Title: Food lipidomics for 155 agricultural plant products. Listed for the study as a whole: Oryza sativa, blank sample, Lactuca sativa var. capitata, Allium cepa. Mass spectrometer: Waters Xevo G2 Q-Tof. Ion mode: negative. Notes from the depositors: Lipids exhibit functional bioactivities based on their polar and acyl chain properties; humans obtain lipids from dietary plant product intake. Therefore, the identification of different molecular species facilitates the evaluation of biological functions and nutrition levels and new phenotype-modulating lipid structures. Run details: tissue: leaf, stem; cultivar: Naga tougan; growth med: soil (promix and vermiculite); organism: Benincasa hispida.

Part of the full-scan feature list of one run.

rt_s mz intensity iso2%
829 100.9356 2.2e2 -
829 125.8701 1.9e2 -
829 142.8823 1.9e2 -
829 132.8700 3.9e2 -
829 174.9582 2.7e2 -
830 182.9230 3.5e2 -
830 144.8812 2.8e2 -
830 189.8608 2.5e2 -
830 199.8043 3.8e2 -
830 257.8217 3.1e2 -
830 214.8812 2.7e2 -
830 180.8405 6.4e2 -
831 136.8629 2.0e2 -
831 195.8161 4.4e2 -
831 210.9469 4.0e2 -
832 109.0418 7.0e2 -
832 320.7147 4.4e2 -
832 278.7377 2.0e2 -
832 137.0105 4.2e2 -
832 162.8409 2.6e2 -
832 134.0366 3.1e2 -
832 243.9029 2.7e2 -
832 141.8670 2.4e2 -
833 195.8133 5.3e2 -
833 322.7127 3.2e2 -
833 180.9203 2.9e2 -
834 187.8669 3.4e2 -
834 210.9510 3.3e2 -
834 176.8417 5.9e2 -
834 168.8869 2.3e2 -
834 121.0411 2.2e2 -
834 148.0491 2.8e2 -
835 197.8100 6.0e2 -
835 221.8423 3.7e2 -
835 123.0561 2.4e2 -
835 322.7248 3.5e2 -
835 257.8224 3.1e2 -
836 132.8677 6.5e2 -
836 206.9703 2.4e2 -
836 178.9773 3.2e2 -
837 187.8623 3.4e2 -
837 182.9225 2.0e2 -
838 195.8162 4.8e2 -
838 137.0116 5.5e2 -
838 136.8610 3.8e2 -
839 160.8420 4.3e2 -
839 243.9006 4.5e2 -
840 303.9398 2.2e2 -
840 693.4544 2.2e2 -
840 219.8483 5.6e2 -
840 168.8852 3.2e2 -
840 182.9201 2.5e2 -
840 136.8645 2.2e2 -
840 100.9360 3.3e2 -
840 169.8748 2.2e2 -
841 210.9502 4.3e2 -
841 125.8732 2.2e2 -
841 187.8617 4.1e2 -
841 306.9431 3.0e2 -
842 257.8243 3.6e2 -
842 160.8438 2.2e2 -
842 137.0135 3.1e2 -
842 162.8407 3.0e2 -
842 106.0416 2.0e2 -
843 243.9035 3.4e2 -
843 221.8432 6.1e2 -
844 189.8594 4.3e2 -
844 255.8247 3.2e2 -
844 180.8422 5.2e2 -
844 100.9325 2.8e2 -
844 137.0091 3.4e2 -
844 252.9969 2.0e2 -
845 199.8065 3.9e2 -
845 195.8115 5.3e2 -
845 134.8657 3.2e2 -
845 137.0333 2.5e2 -
845 214.8770 2.0e2 -
845 197.8108 5.6e2 -
846 257.8215 2.7e2 -
846 141.8699 2.2e2 -
846 132.8680 4.1e2 -
846 164.8344 2.8e2 -
846 320.7193 3.2e2 -
846 106.0385 2.4e2 -
847 322.7146 3.0e2 -
847 261.8904 2.2e2 -
847 144.8765 1.9e2 -
847 160.8433 3.2e2 -
847 189.8580 3.4e2 -
847 121.0424 3.0e2 -
848 164.8395 2.7e2 -
848 203.9440 2.7e2 -
848 168.8910 2.0e2 -
848 176.8463 6.4e2 -
848 320.7117 3.0e2 -
849 197.8080 6.4e2 -
849 303.9400 4.3e2 -
849 199.8027 3.7e2 -
849 168.8857 2.0e2 -
849 255.8197 2.9e2 -
